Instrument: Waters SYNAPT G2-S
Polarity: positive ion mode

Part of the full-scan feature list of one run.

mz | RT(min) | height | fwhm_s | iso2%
502.491 | 18.26 | 3.1e2 | 7 | -
634.104 | 18.26 | 2.5e2 | 7 | -
726.216 | 18.26 | 2.3e2 | 30 | -
374.369 | 18.26 | 2.2e2 | 18 | -
360.332 | 18.28 | 3.2e2 | 16 | -
180.099 | 18.28 | 2.7e2 | 14 | -
635.399 | 18.28 | 2.4e2 | 12 | -
667.550 | 18.30 | 2.5e2 | 56 | -
687.548 | 18.30 | 2.4e2 | 18 | -
570.592 | 18.32 | 4.0e2 | 10 | -
637.298 | 18.32 | 2.9e2 | 13 | -
221.080 | 18.34 | 4.3e2 | 10 | -
836.209 | 18.36 | 4.0e2 | 17 | -
704.524 | 18.36 | 2.8e2 | 29 | -
533.335 | 18.36 | 2.6e2 | 22 | -
621.386 | 18.36 | 2.3e2 | 25 | -
375.208 | 18.37 | 4.5e2 | 38 | -
783.134 | 18.37 | 3.8e2 | 47 | -
278.097 | 18.37 | 2.7e2 | 13 | -
489.311 | 18.37 | 2.4e2 | 5 | -
459.299 | 18.37 | 2.4e2 | 21 | -
453.200 | 18.37 | 2.4e2 | 28 | -
800.572 | 18.37 | 2.3e2 | 8 | -
402.400 | 18.39 | 4.7e2 | 20 | -
284.993 | 18.39 | 4.7e2 | 31 | -
407.177 | 18.39 | 2.6e2 | 31 | -
208.092 | 18.39 | 2.2e2 | 35 | -
136.938 | 18.39 | 2.2e2 | 41 | -
408.355 | 18.41 | 2.8e2 | 47 | -
472.439 | 18.41 | 2.5e2 | 13 | -
547.351 | 18.41 | 2.5e2 | 24 | -
368.416 | 18.42 | 3.8e2 | 5 | -
199.178 | 18.42 | 2.7e2 | 26 | -
663.444 | 18.42 | 2.6e2 | 11 | -
403.105 | 18.44 | 4.1e2 | 26 | -
162.897 | 18.44 | 2.8e2 | 26 | -
635.402 | 18.44 | 2.4e2 | 27 | -
763.208 | 18.46 | 4.2e2 | 16 | -
233.074 | 18.46 | 3.0e2 | 16 | -
577.116 | 18.46 | 2.4e2 | 23 | -
360.082 | 18.46 | 2.4e2 | 19 | -
180.100 | 18.48 | 2.7e2 | 11 | -
440.168 | 18.49 | 3.3e2 | 42 | -
277.100 | 18.49 | 3.2e2 | 14 | -
552.625 | 18.51 | 3.7e2 | 53 | -
838.220 | 18.51 | 2.2e2 | 20 | -
788.882 | 18.53 | 2.9e2 | 24 | -
631.106 | 18.54 | 5.3e2 | 10 | -
346.126 | 18.54 | 3.1e2 | 19 | -
430.082 | 18.54 | 3.1e2 | 16 | -
326.960 | 18.54 | 2.6e2 | 40 | -
741.476 | 18.57 | 3.7e2 | 20 | -
209.170 | 18.57 | 2.4e2 | 22 | -
782.142 | 18.59 | 4.8e2 | 13 | -
423.157 | 18.59 | 3.9e2 | 20 | -
230.135 | 18.59 | 2.3e2 | 13 | -
571.590 | 18.61 | 3.2e2 | 53 | -
342.012 | 18.61 | 2.5e2 | 34 | -
666.586 | 18.61 | 2.3e2 | 10 | -
332.962 | 18.61 | 2.2e2 | 15 | -
327.379 | 18.61 | 2.2e2 | 10 | -
164.969 | 18.62 | 5.0e2 | 34 | -
266.995 | 18.62 | 3.6e2 | 56 | -
531.522 | 18.64 | 3.1e2 | 14 | -
139.121 | 18.64 | 2.8e2 | 7 | -
503.325 | 18.64 | 2.5e2 | 35 | -
268.973 | 18.66 | 2.7e2 | 11 | -
374.373 | 18.66 | 2.4e2 | 16 | -
165.111 | 18.66 | 2.2e2 | 27 | -
403.102 | 18.68 | 4.0e2 | 24 | -
144.100 | 18.69 | 5.0e2 | 41 | -
346.341 | 18.71 | 3.2e2 | 10 | -
591.378 | 18.71 | 2.9e2 | 14 | -
632.105 | 18.73 | 4.6e2 | 14 | -
148.995 | 18.73 | 3.6e2 | 31 | -
408.355 | 18.73 | 3.0e2 | 57 | -
489.049 | 18.73 | 3.0e2 | 20 | -
473.128 | 18.74 | 2.7e2 | 30 | -
233.074 | 18.74 | 2.5e2 | 8 | -
221.080 | 18.74 | 2.3e2 | 18 | -
703.516 | 18.76 | 2.6e2 | 9 | -
195.182 | 18.76 | 2.4e2 | 14 | -
634.099 | 18.76 | 2.2e2 | 20 | -
213.843 | 18.78 | 2.3e2 | 14 | -
502.487 | 18.80 | 3.2e2 | 11 | -
403.093 | 18.80 | 3.2e2 | 23 | -
533.337 | 18.80 | 2.4e2 | 11 | -
663.441 | 18.81 | 2.8e2 | 26 | -
522.587 | 18.84 | 4.1e2 | 43 | -
346.124 | 18.84 | 2.7e2 | 40 | -
332.980 | 18.84 | 2.4e2 | 10 | -
360.332 | 18.86 | 2.9e2 | 15 | -
185.078 | 18.86 | 2.3e2 | 5 | -
519.130 | 18.88 | 2.9e2 | 57 | -
368.420 | 18.88 | 2.7e2 | 20 | -
346.305 | 18.88 | 2.5e2 | 7 | -
614.165 | 18.89 | 4.8e2 | 8 | -
792.656 | 18.89 | 2.7e2 | 24 | -
327.375 | 18.91 | 3.8e2 | 7 | -
504.098 | 18.91 | 3.3e2 | 6 | -
359.114 | 18.91 | 3.0e2 | 10 | -
744.542 | 18.91 | 2.5e2 | 15 | -
275.100 | 18.91 | 2.4e2 | 22 | -
430.433 | 18.91 | 2.3e2 | 53 | -
389.087 | 18.93 | 2.8e2 | 7 | -
306.300 | 18.93 | 2.3e2 | 18 | -
360.081 | 18.94 | 3.2e2 | 5 | -
253.043 | 18.94 | 2.6e2 | 6 | -
199.178 | 18.94 | 2.3e2 | 4 | -
407.179 | 18.96 | 3.0e2 | 18 | -
417.120 | 18.98 | 2.4e2 | 7 | -
230.138 | 18.98 | 2.4e2 | 8 | -
708.121 | 19.00 | 4.4e2 | 4 | -
417.027 | 19.00 | 2.8e2 | 33 | -
529.506 | 19.00 | 2.7e2 | 43 | -
305.041 | 19.00 | 2.6e2 | 16 | -
418.237 | 19.01 | 4.3e2 | 11 | -
667.581 | 19.01 | 3.7e2 | 15 | -
195.182 | 19.01 | 2.4e2 | 8 | -
441.164 | 19.01 | 2.4e2 | 7 | -
311.159 | 19.01 | 2.3e2 | 13 | -
335.335 | 19.03 | 4.8e2 | 19 | -
440.170 | 19.03 | 3.0e2 | 15 | -
688.199 | 19.05 | 3.7e2 | 8 | -
814.589 | 19.06 | 3.4e2 | 18 | -
719.521 | 19.06 | 2.2e2 | 31 | -
689.186 | 19.08 | 4.8e2 | 15 | -
692.591 | 19.08 | 4.6e2 | 19 | -
703.525 | 19.08 | 4.1e2 | 33 | -
207.029 | 19.08 | 2.7e2 | 70 | -
114.891 | 19.11 | 5.1e2 | 38 | -
707.581 | 19.11 | 4.9e2 | 28 | -
386.117 | 19.11 | 4.3e2 | 32 | -
303.061 | 19.11 | 4.0e2 | 16 | -
342.012 | 19.11 | 3.3e2 | 16 | -
180.097 | 19.11 | 2.8e2 | 16 | -
741.485 | 19.11 | 2.3e2 | 12 | -
837.211 | 19.13 | 4.2e2 | 10 | -
502.490 | 19.13 | 3.3e2 | 26 | -
217.103 | 19.14 | 3.5e2 | 21 | -
577.116 | 19.14 | 3.0e2 | 32 | -
403.100 | 19.16 | 4.9e2 | 4 | -
503.100 | 19.16 | 4.3e2 | 32 | -
522.589 | 19.16 | 4.3e2 | 24 | -
401.212 | 19.16 | 3.7e2 | 11 | -
689.198 | 19.16 | 2.9e2 | 14 | -
376.095 | 19.16 | 2.3e2 | 18 | -
144.925 | 19.18 | 2.5e2 | 49 | -
208.093 | 19.20 | 2.8e2 | 47 | -
318.072 | 19.20 | 2.4e2 | 20 | -
294.168 | 19.21 | 2.7e2 | 22 | -
361.064 | 19.21 | 2.7e2 | 8 | -
407.175 | 19.21 | 2.4e2 | 8 | -
489.310 | 19.21 | 2.3e2 | 25 | -
387.130 | 19.21 | 2.3e2 | 15 | -
302.100 | 19.21 | 2.2e2 | 36 | -
253.044 | 19.23 | 4.4e2 | 22 | -
332.350 | 19.23 | 2.8e2 | 26 | -
346.064 | 19.23 | 2.8e2 | 12 | -
763.191 | 19.23 | 2.8e2 | 7 | -
475.461 | 19.23 | 2.4e2 | 9 | -
306.302 | 19.23 | 2.4e2 | 8 | -
346.068 | 19.25 | 2.7e2 | 29 | -
633.104 | 19.25 | 2.3e2 | 15 | -
242.279 | 19.26 | 3.2e2 | 19 | -
266.993 | 19.26 | 3.0e2 | 7 | -
230.136 | 19.26 | 3.0e2 | 9 | -
692.582 | 19.26 | 2.9e2 | 4 | -
663.443 | 19.26 | 2.5e2 | 22 | -
393.243 | 19.26 | 2.3e2 | 30 | -
614.174 | 19.28 | 5.4e2 | 19 | -
366.399 | 19.28 | 3.1e2 | 6 | -
803.243 | 19.28 | 2.6e2 | 10 | -
357.061 | 19.30 | 3.2e2 | 6 | -
111.090 | 19.32 | 5.4e2 | 26 | -
802.223 | 19.32 | 2.7e2 | 13 | -
221.081 | 19.33 | 2.9e2 | 32 | -
614.168 | 19.35 | 5.1e2 | 6 | -
614.475 | 19.35 | 3.6e2 | 6 | -
289.066 | 19.35 | 3.1e2 | 24 | -
725.210 | 19.35 | 2.7e2 | 7 | -
286.306 | 19.35 | 2.7e2 | 12 | -
593.431 | 19.35 | 2.6e2 | 10 | -
689.197 | 19.35 | 2.3e2 | 12 | -
185.077 | 19.38 | 3.7e2 | 15 | -
409.177 | 19.38 | 3.3e2 | 9 | -
637.294 | 19.38 | 3.0e2 | 48 | -
522.582 | 19.38 | 2.4e2 | 7 | -
400.977 | 19.38 | 2.3e2 | 21 | -
500.473 | 19.40 | 4.0e2 | 28 | -
368.417 | 19.40 | 3.0e2 | 11 | -
837.231 | 19.40 | 2.6e2 | 19 | -
230.138 | 19.40 | 2.4e2 | 11 | -
149.023 | 19.43 | 4.3e2 | 16 | -
261.126 | 19.43 | 2.4e2 | 36 | -
304.057 | 19.45 | 3.3e2 | 27 | -
814.594 | 19.45 | 2.9e2 | 29 | -
430.083 | 19.46 | 2.5e2 | 38 | -
334.130 | 19.48 | 4.7e2 | 25 | -
361.064 | 19.48 | 2.2e2 | 11 | -
